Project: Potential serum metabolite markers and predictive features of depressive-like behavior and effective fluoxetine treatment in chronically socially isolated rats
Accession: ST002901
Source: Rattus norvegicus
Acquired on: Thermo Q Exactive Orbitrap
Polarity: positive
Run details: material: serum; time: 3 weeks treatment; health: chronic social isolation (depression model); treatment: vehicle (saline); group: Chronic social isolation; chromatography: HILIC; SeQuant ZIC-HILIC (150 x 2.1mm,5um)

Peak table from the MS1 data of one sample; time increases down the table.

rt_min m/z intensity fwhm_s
3.88 130.0641 2.4e5 10
3.88 126.0547 2.2e5 20
3.88 90.0359 2.0e5 13
3.93 147.0914 1.2e6 16
3.93 71.9895 8.5e5 16
3.93 77.0376 8.3e5 16
3.93 223.0947 6.7e5 10
3.93 529.2280 6.6e5 13
3.93 224.1033 6.2e5 10
3.93 105.0690 5.7e5 13
3.93 120.0805 4.5e5 16
3.93 115.0498 4.4e5 16
3.93 103.0531 4.3e5 16
3.93 191.0628 4.1e5 13
3.93 121.0881 3.2e5 10
3.93 67.0417 2.8e5 98
3.93 106.0641 1.7e5 13
3.93 103.0512 1.5e5 13
3.93 91.0531 1.5e5 29
3.99 90.0548 6.7e5 48
3.99 112.0504 6.6e5 13
3.99 83.0577 5.9e5 26
3.99 83.0526 1.2e5 65
3.99 83.0513 9.4e4 36
4.04 60.0445 5.7e5 29
4.04 130.0649 1.7e5 16
4.04 91.9498 1.4e5 23
4.09 241.0935 1.5e6 13
4.09 128.0619 1.4e6 13
4.09 400.3776 1.2e6 19
4.09 151.0307 1.2e6 13
4.09 237.1053 1.1e6 16
4.09 165.0277 1.0e6 13
4.09 60.0230 9.5e5 13
4.09 167.0070 8.4e5 10
4.09 115.0543 8.4e5 10
4.09 153.0696 7.8e5 13
4.09 141.0100 7.1e5 13
4.09 129.0697 6.9e5 13
4.09 240.0793 6.5e5 13
4.09 140.0260 6.2e5 10
4.09 154.0229 6.1e5 13
4.09 358.3670 5.9e5 10
4.09 154.0773 5.8e5 10
4.09 168.0806 5.0e5 13
4.09 143.0854 4.1e5 10
4.09 130.0775 3.2e5 10
4.09 138.9943 3.1e5 10
4.09 248.0832 2.9e5 10
4.09 142.0231 2.7e5 10
4.09 181.0526 2.4e5 16
4.09 144.0931 2.3e5 10
4.09 177.0463 1.9e5 16
4.15 495.6526 1.1e5 13
4.20 418.3883 1.0e6 16
4.20 449.2460 2.7e5 13
4.26 100.0755 1.8e6 13
4.26 517.3294 1.2e6 23
4.26 267.1156 4.6e5 16
4.26 522.2848 1.5e5 17
4.26 212.2364 8.0e4 13
4.26 83.0396 6.6e4 26
4.31 286.3098 5.5e5 13
4.31 83.0664 9.5e4 43
4.31 490.1913 8.5e4 17
4.31 74.0582 4.9e4 23
4.31 126.0545 2.9e4 20
4.37 500.3027 1.1e6 23
4.37 464.2817 8.4e5 20
4.37 482.2921 3.9e5 20
4.37 205.1332 2.4e5 20
4.37 235.0890 1.6e5 26
4.37 531.3088 1.3e5 23
4.37 232.1543 1.2e5 13
4.37 63.2739 7.6e4 20
4.37 180.0473 5.8e4 23
4.42 400.1147 6.3e5 72
4.42 83.0628 5.5e5 53
4.42 79.5735 2.5e5 13
4.42 74.0590 1.9e5 17
4.42 253.0861 1.5e5 16
4.42 137.0455 1.2e5 13
4.42 505.1918 1.0e5 13
4.42 214.2161 8.9e4 20
4.42 251.0765 8.3e4 13
4.42 132.0805 8.1e4 20
4.42 83.0803 8.1e4 23
4.42 233.1124 7.0e4 16
4.42 242.0114 4.7e4 13
4.48 256.2626 7.7e5 13
4.48 84.0572 7.6e5 108
4.48 188.2004 6.0e5 13
4.48 116.0704 5.9e5 30
4.48 68.5672 5.7e5 13
4.48 118.0860 5.7e5 39
4.48 342.3355 4.2e5 16
4.48 462.4138 3.3e5 13
4.48 132.0442 2.8e5 20
4.48 402.1112 2.2e5 26
4.48 366.3356 1.9e5 26
4.48 101.0708 1.8e5 85
4.48 361.3054 1.6e5 16
4.48 272.2582 1.5e5 26
4.48 120.0554 1.4e5 216
4.48 300.2886 1.2e5 20
4.48 68.8180 1.1e5 13
4.48 304.2843 1.1e5 16
4.48 368.3513 1.0e5 20
4.48 247.0379 9.5e4 16
4.48 316.2839 9.0e4 13
4.48 265.1285 6.9e4 20
4.48 139.1228 6.4e4 23
4.48 627.5316 6.3e4 20
4.48 206.0729 4.0e4 72
4.48 89.0424 3.6e4 53
4.48 136.0213 3.4e4 30
4.48 251.1850 3.2e4 112
4.48 60.0809 3.1e4 102
4.53 244.2266 1.9e5 26
4.53 244.2629 1.5e5 16
4.53 118.1225 7.2e4 56
4.53 141.1020 5.0e4 30
4.53 272.1234 4.2e4 13
4.59 317.2790 9.9e5 13
4.59 434.3827 6.1e5 17
4.59 329.1092 3.3e5 16
4.59 449.2456 2.6e5 13
4.59 279.1153 2.3e5 13
4.59 260.2577 2.2e5 16
4.59 134.0539 1.3e5 13
4.59 401.1180 1.1e5 72
4.59 72.0807 1.1e5 30
4.59 480.2765 8.5e4 26
4.59 196.1691 7.0e4 30
4.59 83.0405 5.9e4 26
4.59 423.1938 5.6e4 23
4.59 110.0599 3.4e4 13
4.59 109.0714 3.2e4 125
4.59 194.0922 3.0e4 20
4.59 83.0435 2.6e4 20
4.64 175.0863 9.0e5 23
4.64 248.0693 8.0e5 20
4.64 151.0863 6.9e5 23
4.64 239.1204 4.4e5 17
4.64 74.0965 3.9e5 30
4.64 478.1050 3.3e5 16
4.64 118.0649 2.8e5 23
4.64 138.1274 2.6e5 13
4.64 231.0428 2.6e5 20
4.64 498.2872 1.9e5 26
4.64 312.1293 1.8e5 13
4.64 515.3136 1.5e5 33
4.64 228.2319 1.4e5 17
4.64 418.3154 1.3e5 13
4.64 268.1031 1.3e5 13
4.64 461.0780 1.2e5 16
4.64 61.0410 1.0e5 20
4.64 285.1436 9.5e4 20
4.64 61.5596 8.9e4 13
4.64 267.1335 8.8e4 26
4.64 462.2661 8.7e4 30
4.64 180.0876 8.5e4 13
4.64 227.1384 7.9e4 49
4.64 157.0758 7.7e4 16
4.64 600.3723 6.0e4 13
4.64 214.0162 5.3e4 23
4.64 253.0244 4.2e4 23
4.64 117.0571 3.5e4 26
4.64 156.1744 3.0e4 26
4.64 364.0953 2.9e4 20
4.64 116.0491 2.4e4 13
4.64 63.0440 2.2e4 53
4.70 708.1404 4.4e5 16
4.70 150.1275 1.9e5 13
4.70 134.0547 1.8e5 17
4.70 106.0650 1.8e5 23
4.70 151.1227 1.7e5 23
4.70 134.0647 1.4e5 23
4.70 276.2528 1.0e5 13
4.70 135.0569 7.7e4 23
4.70 133.0520 7.0e4 16
4.70 370.3305 5.0e4 33
4.70 156.0417 4.1e4 23
4.70 230.2111 3.2e4 43
4.70 251.0325 3.2e4 13
4.70 360.3101 2.7e4 30
4.75 406.3517 1.7e6 20
4.75 374.2891 5.2e5 17
4.75 136.0391 2.1e5 23
4.75 74.0599 6.8e4 23
4.75 237.1151 5.0e4 20
4.81 202.2162 1.2e6 13
4.81 121.0394 3.8e5 16
4.81 289.2478 2.0e5 13
4.81 232.2266 1.9e5 13
4.81 184.0966 1.8e5 16
4.81 297.1006 1.3e5 23
4.81 154.0496 1.0e5 26
4.81 234.0060 8.4e4 23
4.81 262.2487 7.6e4 13
4.81 103.9550 7.5e4 132
4.81 416.3722 6.8e4 16
4.81 331.2120 4.6e4 16
4.81 93.0446 2.9e4 63
4.86 240.1143 1.0e6 16
4.86 372.3463 2.4e5 16
4.86 137.0456 2.4e5 13
4.86 64.0159 2.1e5 23
4.86 245.0913 1.1e5 36
4.86 191.0811 9.7e4 16
4.86 308.1167 8.6e4 20
4.86 209.0723 7.9e4 16
4.86 65.5582 7.1e4 13
4.86 140.0471 5.4e4 13
4.86 257.9797 4.8e4 13
4.86 124.0999 4.2e4 112
4.86 199.1438 4.0e4 26
4.86 91.0582 2.3e4 72
4.86 83.0761 2.1e4 53
4.92 200.2005 2.9e5 20
4.92 125.1071 1.2e5 20
4.92 216.2316 9.8e4 20
4.92 147.0914 4.8e4 26
4.92 220.0815 3.5e4 20
4.92 97.0394 2.2e4 33
4.97 378.3203 2.8e5 16
4.97 219.2088 1.9e5 13
4.97 280.1536 1.6e5 16
4.97 346.2577 1.4e5 13
4.97 453.3424 1.2e5 23
4.97 243.1335 8.8e4 23
4.97 301.1385 5.2e4 23
4.97 566.1316 4.2e4 13
4.97 478.4089 4.2e4 23
4.97 233.0740 3.2e4 16
4.97 279.0969 3.1e4 16
4.97 142.1581 3.0e4 13
4.97 108.0806 2.8e4 92
4.97 163.0614 2.3e4 46
4.97 96.0441 2.2e4 20
5.03 219.1739 7.6e5 13
5.03 132.1017 6.2e5 20
5.03 90.0548 4.4e5 49
5.03 225.1228 2.3e5 20
5.03 296.1979 1.0e5 13
5.03 260.2216 8.5e4 16
5.03 105.1101 7.5e4 13
5.03 585.2691 5.8e4 23
5.03 423.2740 5.4e4 20
5.03 265.1104 4.9e4 26
5.03 296.0040 4.8e4 16
5.03 149.1071 4.6e4 29
5.03 274.0222 4.5e4 23
5.03 192.0767 4.1e4 16
5.03 113.0232 4.0e4 20
5.03 136.1119 3.9e4 23
5.03 134.0711 2.7e4 29
5.03 221.0027 2.4e4 26
5.03 99.0633 2.3e4 69
5.03 178.1221 1.9e4 23
5.08 204.1380 7.3e5 13
5.08 177.0391 7.3e5 20
5.08 194.0656 7.0e5 20
5.08 261.2166 4.6e5 16
5.08 291.0485 1.9e5 20
5.08 283.1104 1.7e5 16
5.08 173.0958 1.6e5 13
5.08 129.0180 1.6e5 20
5.08 199.0210 1.4e5 20
5.08 332.2787 1.1e5 20
5.08 564.0636 1.0e5 16
5.08 250.0375 1.0e5 23
5.08 156.1381 8.4e4 20
5.08 340.2505 7.7e4 16
5.08 244.2630 7.3e4 16
5.08 141.0180 7.1e4 20
5.08 180.1380 6.3e4 52
5.08 184.0601 6.2e4 59
5.08 95.0126 6.1e4 20
5.08 572.3412 5.2e4 23
5.08 458.2010 4.9e4 23
5.08 239.0965 4.6e4 108
5.08 111.0075 3.6e4 16
5.08 166.0494 1.9e4 50
5.08 189.0794 1.9e4 29
5.08 376.3048 1.9e4 20
5.08 188.0916 1.9e4 30
5.13 174.1850 1.1e6 16
5.13 150.0548 4.3e5 59
5.13 325.0845 4.2e5 23
5.13 168.0652 4.1e5 92
5.13 288.2526 3.3e5 30
5.13 252.1719 3.0e5 13
5.13 216.1955 2.0e5 16
5.13 450.3779 1.7e5 29
5.13 231.0971 1.4e5 13
5.13 254.1690 1.0e5 13
5.13 347.0663 9.3e4 26
5.13 537.1338 8.7e4 16
5.13 238.1091 7.6e4 23
5.13 110.0599 2.7e4 63
5.13 123.0803 2.6e4 40
5.19 214.1798 2.0e5 13
5.19 247.0919 1.4e5 16
5.19 202.1434 9.1e4 23
5.19 83.0675 7.8e4 16
5.19 302.2682 7.1e4 20
5.19 269.0739 6.4e4 16
5.19 319.1379 5.0e4 30
5.19 115.0500 4.5e4 23
5.19 170.0810 4.4e4 36
5.19 114.1276 3.3e4 26
5.19 206.0656 2.9e4 20
5.19 272.1853 2.2e4 23
5.19 190.0839 2.0e4 20
5.24 130.0497 1.7e6 20
5.24 247.1283 9.2e5 20
5.24 171.0762 3.7e5 20
5.24 350.2893 3.6e5 16
5.24 172.0602 2.6e5 23
5.24 129.0657 2.4e5 23
5.24 187.1075 1.6e5 23
5.24 148.1118 1.4e5 20
5.24 267.0969 1.4e5 20
5.24 120.0443 1.1e5 20
5.24 227.0425 5.3e4 17
5.24 147.0762 4.9e4 20
5.24 412.1624 4.3e4 20
5.24 190.1071 4.0e4 17
5.24 284.1311 3.5e4 20
5.24 186.1487 3.2e4 17
5.24 211.1076 3.2e4 20
5.24 142.0861 3.1e4 46
5.24 154.0861 2.4e4 20
5.30 229.1179 1.5e6 23
5.30 211.0686 1.4e6 20
5.30 377.1447 1.1e6 17
5.30 269.1102 4.4e5 23
5.30 137.1072 3.7e5 20
5.30 318.2268 2.3e5 13
5.30 395.1441 1.4e5 26
5.30 560.4299 1.3e5 20
5.30 414.1304 5.5e4 49
5.30 169.0969 5.4e4 23
5.30 220.0999 4.9e4 23
5.30 294.1692 4.8e4 20
5.30 338.3409 4.2e4 53
5.30 526.2636 3.1e4 20
5.30 143.0813 2.9e4 23
5.30 124.0967 2.6e4 13
5.30 172.9560 2.6e4 40
5.30 285.0838 2.2e4 20
5.30 233.0505 2.2e4 23
5.30 470.2037 2.1e4 17
5.30 126.0340 2.1e4 40
5.30 391.2835 2.0e4 49
5.30 206.1382 1.9e4 36
5.30 277.2003 1.8e4 36
5.35 253.1177 4.4e5 23
5.35 124.1119 2.0e5 17
5.35 188.1279 1.8e5 20
5.35 271.1283 1.8e5 23
5.35 138.0912 1.1e5 46
5.35 399.1263 8.8e4 20
5.35 228.1954 8.7e4 56
5.35 142.1225 8.3e4 20
5.35 156.0653 6.3e4 17
5.35 238.1115 5.7e4 40
5.35 494.4040 5.6e4 13
5.35 152.0495 5.5e4 76
5.35 130.0610 4.5e4 86
5.35 85.0395 2.9e4 66
5.35 182.0810 2.8e4 36
5.35 258.1065 2.7e4 20
5.35 80.0368 2.6e4 53
5.35 422.3465 2.5e4 20
5.35 238.1151 2.4e4 36
5.35 166.1224 2.3e4 40
5.35 149.0459 2.1e4 30
5.35 274.1643 2.0e4 17
5.35 377.1688 2.0e4 17
5.35 174.0759 2.0e4 26
5.35 138.0547 2.0e4 33
5.35 115.0752 1.9e4 33
5.41 132.1017 7.4e5 17
5.41 183.0683 6.7e5 17
5.41 234.2059 3.7e5 17
5.41 158.1173 2.2e5 17
5.41 582.2892 6.9e4 17
5.41 172.0423 5.5e4 30
5.41 165.0578 5.4e4 13
5.41 526.4822 4.7e4 13
5.41 162.0758 4.3e4 40
5.41 230.0115 4.0e4 17
5.41 252.1070 3.3e4 26
5.41 122.0598 3.2e4 66
5.41 120.0654 2.8e4 79
5.41 294.2267 2.8e4 73
5.41 296.0427 2.5e4 17
5.41 204.0865 2.2e4 26
